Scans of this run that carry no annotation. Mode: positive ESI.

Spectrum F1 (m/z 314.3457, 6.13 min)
132.061 [0.18]  135.009 [0.30]  146.137 [0.23]
159.017 [0.18]  171.017 [0.26]  173.968 [0.26]
177.018 [0.16]  177.119 [0.22]  209.067 [0.19]
251.107 [0.23]  254.150 [0.19]  261.760 [0.27]
271.135 [0.22]  273.892 [0.07]  312.177 [0.16]
312.321 [0.34]  314.343 [1.00]

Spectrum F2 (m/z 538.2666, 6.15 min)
139.079 [0.16]  153.103 [0.20]  166.172 [0.18]
190.123 [0.17]  250.121 [0.15]  261.139 [0.17]
298.267 [0.39]  312.292 [0.54]  324.293 [0.19]
324.964 [0.15]  334.682 [0.18]  358.294 [0.31]
359.302 [0.17]  375.235 [0.20]  379.290 [0.16]
413.315 [0.20]  422.256 [0.17]  427.790 [0.16]
428.186 [0.18]  440.299 [0.16]  441.301 [0.17]
447.241 [0.16]  498.502 [0.18]  507.501 [0.17]
520.256 [1.00]  521.252 [0.24]  535.336 [0.17]
538.269 [0.24]

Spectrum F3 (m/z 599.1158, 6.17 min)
133.095 [0.30]  149.026 [0.34]  169.110 [0.35]
189.046 [0.31]  200.955 [0.39]  210.131 [0.54]
213.121 [0.39]  213.188 [0.29]  236.966 [0.30]
271.165 [0.39]  273.145 [0.30]  291.962 [0.44]
363.957 [0.38]  384.318 [0.33]  416.257 [0.38]
455.219 [0.35]  467.031 [0.35]  520.266 [0.31]
532.092 [0.44]  540.257 [0.31]  570.330 [0.35]
573.085 [0.40]  575.818 [0.30]  578.147 [0.34]
596.263 [0.34]  597.042 [0.38]  597.281 [0.33]
599.114 [1.00]

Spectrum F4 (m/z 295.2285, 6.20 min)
95.056 [0.89]  117.078 [0.41]  121.111 [0.97]
136.101 [0.56]  149.082 [0.34]  160.134 [0.52]
175.154 [0.80]  178.175 [0.31]  179.142 [0.75]
181.867 [0.74]  185.135 [0.69]  188.991 [0.85]
189.123 [0.59]  209.793 [0.80]  230.000 [0.49]
237.239 [0.56]  241.139 [0.66]  264.036 [0.72]
264.155 [0.69]  275.185 [0.36]  277.222 [0.72]
278.210 [0.51]  279.230 [0.56]  293.228 [0.87]
293.249 [1.00]

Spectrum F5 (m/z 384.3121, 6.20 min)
103.062 [0.17]  113.002 [0.11]  243.155 [0.11]
251.101 [0.19]  253.146 [0.13]  257.119 [0.15]
257.256 [0.09]  271.165 [0.16]  272.159 [0.12]
295.202 [0.16]  306.158 [0.18]  308.293 [0.10]
316.167 [0.22]  319.263 [0.06]  320.299 [0.14]
325.305 [0.16]  338.216 [0.11]  338.304 [0.05]
353.231 [0.18]  372.219 [0.07]  378.214 [0.16]
382.102 [0.12]  384.313 [1.00]

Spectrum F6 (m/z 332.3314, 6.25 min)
103.060 [0.06]  105.076 [0.06]  117.078 [0.07]
119.091 [0.12]  121.019 [0.05]  143.975 [0.06]
156.176 [0.07]  163.083 [0.08]  168.843 [0.09]
201.074 [0.07]  212.242 [0.12]  214.251 [0.05]
215.955 [0.06]  223.087 [0.05]  231.157 [0.06]
238.080 [0.08]  245.008 [0.04]  255.113 [0.05]
268.292 [0.08]  272.878 [0.05]  273.191 [0.07]
295.045 [0.04]  312.314 [0.06]  313.296 [0.05]
313.335 [0.10]  330.201 [0.05]  330.320 [0.05]
332.332 [1.00]

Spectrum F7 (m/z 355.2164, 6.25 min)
99.069 [0.39]  107.078 [1.00]  108.082 [0.34]
162.951 [0.34]  187.021 [0.36]  228.027 [0.28]
237.169 [0.23]  239.214 [0.34]  253.092 [0.34]
266.947 [0.42]  275.265 [0.31]  278.217 [0.28]
284.912 [0.23]  295.284 [0.24]  296.301 [0.26]
301.900 [0.39]  313.053 [0.28]  313.189 [0.30]
331.294 [0.22]  333.333 [0.28]  337.115 [0.27]
337.283 [0.26]  353.194 [0.32]  353.228 [0.34]
353.298 [0.28]  353.306 [0.24]  353.323 [0.29]
353.342 [0.35]

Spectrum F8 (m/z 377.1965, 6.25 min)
109.972 [0.06]  117.928 [0.13]  150.993 [0.12]
181.052 [0.08]  202.972 [0.15]  235.062 [0.06]
237.080 [0.15]  248.117 [0.11]  264.259 [0.11]
265.230 [0.11]  297.240 [1.00]  298.251 [0.13]
299.247 [0.09]  303.153 [0.12]  313.204 [0.09]
317.215 [0.11]  319.114 [0.09]  321.147 [0.11]
323.226 [0.07]  337.104 [0.08]  339.176 [0.11]
341.353 [0.08]  359.211 [0.09]  375.124 [0.11]
375.220 [0.07]  375.313 [0.11]  375.343 [0.10]
377.193 [0.08]

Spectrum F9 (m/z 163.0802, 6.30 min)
105.039 [0.52]  105.055 [0.41]  106.049 [1.00]
116.958 [0.34]  146.089 [0.29]  161.110 [0.89]
163.084 [0.35]

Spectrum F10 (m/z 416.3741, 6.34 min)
117.106 [0.07]  132.112 [0.08]  142.947 [0.08]
155.104 [0.14]  155.913 [0.08]  174.007 [0.08]
177.119 [0.06]  178.119 [0.07]  211.060 [0.06]
257.122 [0.07]  287.100 [0.08]  297.280 [0.37]
305.225 [0.06]  309.293 [0.07]  311.281 [0.07]
323.233 [0.07]  333.158 [0.07]  334.191 [0.07]
340.213 [0.09]  347.253 [0.06]  350.163 [0.06]
357.079 [0.07]  383.153 [0.07]  391.133 [0.08]
407.758 [0.07]  414.365 [0.09]  414.748 [0.08]
416.371 [1.00]

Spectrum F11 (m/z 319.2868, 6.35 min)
113.044 [0.27]  131.005 [0.32]  151.098 [0.59]
159.127 [0.41]  165.132 [0.26]  188.133 [0.32]
225.181 [0.41]  245.843 [0.41]  254.004 [0.27]
263.257 [0.25]  274.070 [0.39]  276.143 [0.31]
293.757 [0.14]  299.151 [0.27]  317.083 [0.23]
317.207 [1.00]

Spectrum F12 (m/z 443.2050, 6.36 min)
107.014 [0.10]  109.109 [0.09]  139.128 [0.07]
142.943 [0.11]  243.301 [0.08]  259.130 [0.07]
265.252 [0.07]  270.081 [0.12]  277.188 [0.09]
291.238 [0.08]  323.240 [0.09]  338.369 [0.07]
351.125 [0.11]  362.113 [0.11]  365.313 [0.08]
385.192 [0.10]  394.960 [0.08]  402.379 [0.10]
405.362 [0.09]  415.340 [0.08]  424.186 [0.11]
440.274 [0.07]  440.391 [0.12]  441.193 [0.08]
441.243 [0.09]  441.281 [0.10]  441.314 [0.18]
443.203 [1.00]

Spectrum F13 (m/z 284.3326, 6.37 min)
82.994 [0.02]  137.010 [0.07]  141.088 [0.08]
147.842 [0.10]  152.090 [0.08]  152.987 [0.06]
163.154 [0.07]  177.052 [0.09]  219.207 [0.08]
220.213 [0.03]  235.199 [0.07]  237.190 [0.05]
239.229 [0.05]  242.900 [0.07]  246.019 [0.03]
247.256 [0.09]  256.150 [0.08]  264.249 [0.07]
265.256 [0.05]  274.007 [0.01]  282.284 [0.08]
284.332 [1.00]

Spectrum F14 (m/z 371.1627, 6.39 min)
105.078 [0.12]  139.046 [0.11]  146.994 [0.13]
152.124 [0.09]  186.847 [0.12]  201.831 [0.10]
213.124 [0.17]  227.064 [0.12]  242.225 [0.11]
249.954 [0.11]  261.139 [0.09]  264.126 [0.13]
268.295 [0.09]  279.060 [0.10]  279.782 [0.08]
283.270 [0.10]  301.144 [0.08]  319.203 [0.10]
328.205 [0.24]  328.294 [0.10]  350.368 [0.12]
351.252 [0.08]  368.361 [0.18]  369.193 [0.09]
369.285 [0.10]  369.350 [0.30]  369.425 [0.10]
371.161 [1.00]

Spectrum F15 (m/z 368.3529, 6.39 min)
107.055 [0.11]  117.106 [0.12]  185.159 [0.11]
189.093 [0.12]  192.087 [0.12]  196.791 [0.16]
208.173 [0.14]  239.119 [0.14]  244.152 [0.10]
250.263 [0.11]  257.141 [0.13]  269.248 [0.15]
274.313 [0.11]  309.181 [0.14]  327.202 [0.60]
328.199 [0.12]  328.228 [0.11]  329.189 [0.14]
333.246 [0.13]  335.298 [0.10]  345.201 [0.26]
349.177 [0.13]  350.350 [0.11]  351.332 [0.12]
352.327 [0.12]  354.174 [0.11]  366.134 [0.34]
368.348 [1.00]

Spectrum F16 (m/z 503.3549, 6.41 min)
133.087 [0.03]  135.107 [0.03]  136.931 [0.03]
146.120 [0.03]  171.145 [0.04]  175.101 [0.03]
176.875 [0.03]  211.770 [0.03]  219.272 [0.03]
227.067 [0.03]  245.139 [0.03]  303.219 [0.03]
318.070 [0.03]  331.222 [0.03]  353.228 [0.03]
353.437 [0.03]  390.205 [0.03]  396.183 [0.04]
408.454 [0.04]  439.069 [0.03]  447.356 [0.03]
450.531 [0.03]  457.307 [0.03]  458.167 [0.03]
460.163 [0.03]  461.166 [0.03]  498.965 [0.03]
503.354 [1.00]

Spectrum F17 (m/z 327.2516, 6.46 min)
107.088 [0.05]  116.060 [0.11]  135.049 [0.08]
143.107 [0.11]  160.025 [0.08]  178.153 [0.10]
184.991 [0.09]  194.223 [0.06]  236.293 [0.05]
242.144 [0.08]  267.979 [0.11]  278.951 [0.06]
284.318 [0.07]  285.146 [0.08]  285.278 [0.07]
285.312 [0.11]  286.286 [0.09]  286.965 [0.09]
291.092 [0.10]  298.005 [0.07]  308.020 [0.11]
309.188 [0.07]  317.849 [0.09]  323.068 [0.12]
323.265 [0.07]  325.215 [0.07]  325.323 [0.07]
327.249 [1.00]

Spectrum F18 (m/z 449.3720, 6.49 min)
127.150 [0.28]  130.079 [0.21]  177.113 [0.18]
179.948 [0.17]  210.922 [0.16]  213.109 [0.19]
221.138 [0.18]  222.134 [0.21]  238.046 [0.22]
255.975 [0.30]  271.158 [0.21]  301.192 [0.18]
335.950 [0.22]  339.124 [0.18]  346.295 [0.21]
365.140 [0.25]  376.787 [0.27]  381.254 [0.25]
383.156 [0.24]  390.197 [0.19]  417.346 [0.19]
419.186 [0.17]  443.906 [0.17]  446.241 [0.17]
446.788 [0.20]  447.124 [0.21]  447.267 [0.20]
449.367 [1.00]

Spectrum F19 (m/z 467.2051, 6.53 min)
164.080 [0.09]  189.092 [0.06]  235.141 [0.06]
255.981 [0.10]  311.084 [0.08]  338.867 [0.07]
349.240 [0.08]  352.999 [0.09]  355.072 [0.06]
383.152 [0.07]  397.733 [0.10]  401.162 [0.07]
406.187 [0.08]  407.191 [0.08]  408.168 [0.06]
415.774 [0.08]  424.192 [0.06]  431.325 [0.08]
446.157 [0.06]  451.393 [0.07]  463.764 [0.07]
464.201 [0.08]  464.287 [0.07]  464.368 [0.08]
464.772 [0.08]  465.285 [0.08]  465.315 [0.12]
467.205 [1.00]

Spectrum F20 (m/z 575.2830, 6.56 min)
117.074 [0.12]  142.938 [0.11]  146.100 [0.27]
157.090 [0.12]  198.147 [0.11]  217.102 [0.11]
245.073 [0.11]  283.262 [0.12]  291.226 [0.14]
292.226 [0.13]  309.163 [0.13]  317.247 [0.12]
358.216 [0.14]  373.125 [0.12]  428.717 [0.17]
447.260 [0.21]  456.341 [0.12]  472.280 [0.16]
480.791 [0.11]  554.898 [0.15]  563.204 [0.11]
569.555 [0.20]  572.466 [0.11]  572.723 [0.21]
573.328 [0.19]  573.394 [0.14]  573.480 [0.14]
575.280 [1.00]

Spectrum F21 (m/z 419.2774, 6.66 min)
98.036 [0.08]  166.090 [0.09]  179.111 [0.08]
189.062 [0.07]  194.980 [0.06]  210.113 [0.09]
225.080 [0.07]  239.147 [0.09]  251.079 [0.07]
254.141 [0.07]  269.212 [0.08]  295.226 [0.07]
339.737 [0.09]  350.223 [0.06]  357.222 [0.07]
361.258 [0.06]  380.252 [0.13]  380.741 [0.09]
399.200 [0.07]  399.681 [0.09]  401.477 [0.07]
404.249 [0.06]  413.772 [0.07]  414.280 [0.08]
416.377 [0.40]  417.260 [0.08]  417.378 [0.29]
419.274 [1.00]

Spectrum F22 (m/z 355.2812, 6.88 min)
98.923 [0.05]  101.048 [0.04]  120.907 [0.06]
127.145 [0.07]  129.112 [0.06]  142.938 [0.06]
149.101 [0.07]  178.948 [0.06]  210.945 [0.05]
214.066 [0.05]  217.196 [0.05]  276.692 [0.07]
277.275 [0.06]  286.210 [0.07]  294.071 [0.05]
305.031 [0.08]  313.194 [0.06]  313.287 [0.05]
314.297 [0.06]  319.114 [0.05]  331.301 [0.05]
331.326 [0.08]  340.378 [0.06]  343.422 [0.05]
353.167 [0.12]  353.231 [0.12]  353.261 [0.06]
355.282 [1.00]

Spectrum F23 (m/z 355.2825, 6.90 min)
145.889 [0.08]  148.999 [0.04]  177.034 [0.05]
192.924 [0.01]  217.096 [0.04]  228.081 [0.06]
237.049 [0.08]  258.326 [0.07]  259.268 [0.05]
269.068 [0.07]  274.109 [0.01]  284.167 [0.02]
296.280 [0.03]  306.754 [0.08]  310.284 [0.05]
313.291 [0.08]  331.303 [0.13]  333.278 [0.07]
338.333 [0.07]  350.897 [0.04]  351.128 [0.05]
353.176 [0.07]  353.250 [0.05]  355.279 [1.00]

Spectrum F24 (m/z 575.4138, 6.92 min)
141.057 [0.07]  155.104 [0.07]  183.120 [0.06]
237.147 [0.07]  276.146 [0.06]  294.833 [0.07]
297.171 [0.08]  349.144 [0.08]  361.046 [0.06]
366.185 [0.09]  395.269 [0.06]  433.262 [0.07]
444.095 [0.06]  520.331 [0.06]  527.305 [0.06]
536.047 [0.07]  544.331 [0.07]  550.151 [0.08]
552.819 [0.08]  561.760 [0.06]  562.623 [0.07]
565.085 [0.07]  571.980 [0.07]  572.174 [0.08]
572.325 [0.09]  572.957 [0.09]  573.380 [0.08]
575.411 [1.00]

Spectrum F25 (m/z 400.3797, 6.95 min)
102.050 [0.13]  139.009 [0.14]  185.053 [0.12]
194.136 [0.13]  231.079 [0.12]  236.816 [0.13]
242.897 [0.12]  259.148 [0.13]  269.931 [0.11]
280.842 [0.13]  298.827 [0.12]  311.235 [0.13]
311.297 [0.53]  312.290 [0.13]  313.000 [0.15]
327.220 [0.11]  327.393 [0.14]  359.233 [0.17]
364.378 [0.16]  366.337 [0.15]  373.429 [0.12]
384.947 [0.12]  386.232 [0.13]  396.777 [0.14]
397.146 [0.11]  397.321 [0.17]  398.349 [0.16]
400.374 [1.00]

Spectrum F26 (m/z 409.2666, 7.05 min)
139.150 [0.51]  217.096 [0.32]  245.076 [0.32]
258.039 [0.45]  273.020 [0.55]  274.937 [0.33]
276.228 [0.56]  299.161 [0.34]  307.175 [0.52]
307.675 [0.38]  311.296 [0.36]  313.264 [0.45]
319.203 [0.41]  323.191 [0.42]  349.013 [0.60]
350.920 [0.33]  362.974 [0.57]  367.187 [0.32]
371.091 [0.38]  378.331 [0.31]  379.333 [0.53]
388.304 [0.52]  390.216 [0.38]  393.348 [0.43]
407.204 [0.42]  407.232 [0.45]  407.336 [0.40]
409.267 [1.00]

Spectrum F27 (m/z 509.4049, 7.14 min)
102.070 [0.28]  124.085 [0.48]  125.103 [0.34]
133.093 [1.00]  134.093 [0.37]  177.127 [0.43]
183.212 [0.62]  221.151 [0.84]  227.064 [0.34]
227.247 [0.36]  236.134 [0.38]  244.802 [0.39]
251.183 [0.30]  265.168 [0.32]  271.257 [0.34]
272.267 [0.31]  315.285 [0.31]  327.201 [0.61]
377.328 [0.34]  427.204 [0.38]  431.251 [0.32]
463.811 [0.29]  465.375 [0.30]  489.853 [0.36]
495.405 [0.34]  507.433 [0.33]  507.801 [0.32]
509.406 [0.54]

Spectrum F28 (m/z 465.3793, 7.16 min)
131.087 [0.23]  133.090 [0.46]  149.064 [0.23]
177.117 [0.45]  183.209 [0.26]  189.218 [0.27]
239.156 [0.22]  271.273 [0.28]  274.116 [0.23]
283.178 [0.39]  283.248 [0.27]  286.173 [0.21]
311.298 [0.35]  316.294 [0.22]  325.272 [0.26]
341.238 [0.23]  378.322 [0.21]  385.187 [0.24]
392.145 [0.21]  393.198 [0.21]  395.185 [0.23]
399.195 [0.30]  416.277 [0.27]  422.742 [0.25]
423.258 [0.22]  460.662 [0.27]  463.301 [0.26]
465.377 [1.00]

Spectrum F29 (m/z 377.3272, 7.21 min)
107.080 [0.31]  113.133 [0.22]  133.093 [0.22]
155.871 [0.26]  195.126 [1.00]  196.129 [0.26]
211.897 [0.21]  227.237 [0.14]  235.098 [0.31]
244.055 [0.25]  250.200 [0.17]  252.029 [0.32]
267.893 [0.02]  271.083 [0.22]  271.270 [0.18]
289.049 [0.23]  292.262 [0.13]  296.917 [0.16]
297.871 [0.12]  321.218 [0.18]  370.934 [0.19]
375.127 [0.12]  375.304 [0.21]  377.330 [0.49]

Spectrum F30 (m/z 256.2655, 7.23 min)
94.091 [0.15]  102.094 [0.12]  145.106 [0.11]
162.933 [0.02]  211.124 [0.13]  215.139 [0.15]
249.838 [0.11]  256.265 [1.00]

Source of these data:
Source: Homo sapiens
Instrument: maXis
Material: skin swab
Data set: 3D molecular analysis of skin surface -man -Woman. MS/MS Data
